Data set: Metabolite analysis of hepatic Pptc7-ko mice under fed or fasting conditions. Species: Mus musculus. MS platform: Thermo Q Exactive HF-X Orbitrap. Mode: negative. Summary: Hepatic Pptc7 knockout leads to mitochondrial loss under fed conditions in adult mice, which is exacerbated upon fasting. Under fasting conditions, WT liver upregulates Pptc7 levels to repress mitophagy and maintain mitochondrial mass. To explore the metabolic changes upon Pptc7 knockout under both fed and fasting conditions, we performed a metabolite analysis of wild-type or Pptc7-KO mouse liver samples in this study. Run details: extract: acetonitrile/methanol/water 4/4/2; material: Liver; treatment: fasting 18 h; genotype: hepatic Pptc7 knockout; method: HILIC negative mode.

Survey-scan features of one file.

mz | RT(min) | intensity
121.0284 | 17.56 | 5.3e5
136.9902 | 17.64 | 2.4e6
234.9755 | 17.64 | 2.0e6
689.7130 | 17.64 | 5.5e5
140.9853 | 17.67 | 1.2e6
154.9648 | 17.67 | 7.8e5
103.0390 | 17.69 | 1.4e6
76.9689 | 17.70 | 1.0e6
155.1281 | 17.71 | 7.5e5
173.1072 | 17.71 | 5.4e5
154.8755 | 17.73 | 1.5e6
172.8094 | 17.73 | 1.1e6
155.1246 | 17.73 | 9.6e5
173.1030 | 17.73 | 8.5e5
232.6934 | 17.73 | 6.0e5
91.0291 | 17.74 | 1.0e6
116.0244 | 17.75 | 1.1e6
610.7900 | 17.75 | 6.4e5
172.9986 | 17.76 | 6.6e5
155.0346 | 17.77 | 7.5e5
140.9852 | 17.78 | 1.2e6
136.9902 | 17.79 | 2.6e6
449.8456 | 17.81 | 1.1e6
136.9349 | 17.81 | 5.2e5
155.0365 | 17.82 | 8.2e5
157.0050 | 17.90 | 2.3e6
140.9852 | 17.90 | 1.4e6
294.9420 | 17.94 | 1.5e6
91.0291 | 17.99 | 1.1e6
154.9660 | 18.04 | 8.2e5
159.1131 | 18.04 | 5.8e5
136.9903 | 18.05 | 2.4e6
140.9853 | 18.05 | 1.3e6
172.9167 | 18.05 | 6.3e5
155.0379 | 18.05 | 5.7e5
392.9069 | 18.09 | 2.5e6
172.8096 | 18.09 | 1.4e6
140.9073 | 18.09 | 9.1e5
450.8431 | 18.09 | 8.6e5
232.6937 | 18.09 | 7.7e5
173.1027 | 18.09 | 7.6e5
173.1071 | 18.09 | 5.9e5
172.9980 | 18.10 | 6.6e5
172.9142 | 18.11 | 5.8e5
155.0377 | 18.19 | 6.5e5
140.9853 | 18.21 | 1.2e6
91.0291 | 18.37 | 1.1e6
112.9846 | 18.40 | 6.2e5
120.0373 | 18.44 | 8.9e5
370.9223 | 18.45 | 1.3e6
95.9791 | 18.48 | 1.3e6
155.0377 | 18.48 | 6.1e5
136.9903 | 18.49 | 2.4e6
155.1246 | 18.49 | 1.1e6
173.1029 | 18.49 | 8.0e5
141.1233 | 18.49 | 5.2e5
155.0357 | 18.51 | 8.0e5
91.0291 | 18.52 | 1.1e6
120.0373 | 18.52 | 9.7e5
140.9853 | 18.56 | 1.3e6
84.9501 | 18.57 | 1.2e6
95.9791 | 18.61 | 1.2e6
155.1283 | 18.63 | 6.5e5
136.9903 | 18.64 | 2.3e6
230.1508 | 18.67 | 5.7e5
254.9607 | 18.69 | 3.3e6
154.8755 | 18.69 | 1.7e6
172.8094 | 18.69 | 1.3e6
140.9072 | 18.69 | 8.7e5
155.1245 | 18.69 | 8.5e5
232.6936 | 18.69 | 7.1e5
155.1282 | 18.69 | 6.5e5
304.1878 | 18.69 | 5.8e5
140.9853 | 18.71 | 1.3e6
95.9791 | 18.71 | 1.2e6
154.9659 | 18.71 | 7.8e5
172.9148 | 18.71 | 6.1e5
154.8754 | 18.77 | 1.1e6
155.1282 | 18.77 | 6.2e5
88.9870 | 18.79 | 1.1e6
95.9792 | 18.83 | 1.3e6
140.9853 | 18.83 | 1.2e6
120.0374 | 18.85 | 8.2e5
84.9501 | 18.86 | 1.4e6
140.9853 | 18.91 | 1.2e6
91.0291 | 18.92 | 9.8e5
154.9663 | 18.92 | 7.2e5
120.0373 | 18.93 | 1.0e6
155.0376 | 18.95 | 6.7e5
155.1279 | 18.96 | 7.6e5
155.1244 | 19.03 | 8.5e5
140.9853 | 19.04 | 1.2e6
154.9646 | 19.04 | 7.6e5
172.9153 | 19.04 | 5.5e5
95.9791 | 19.08 | 1.3e6
116.0244 | 19.08 | 1.0e6
103.0390 | 19.14 | 1.4e6
91.0291 | 19.15 | 1.0e6
124.0063 | 19.16 | 1.6e6
76.9689 | 19.16 | 1.0e6
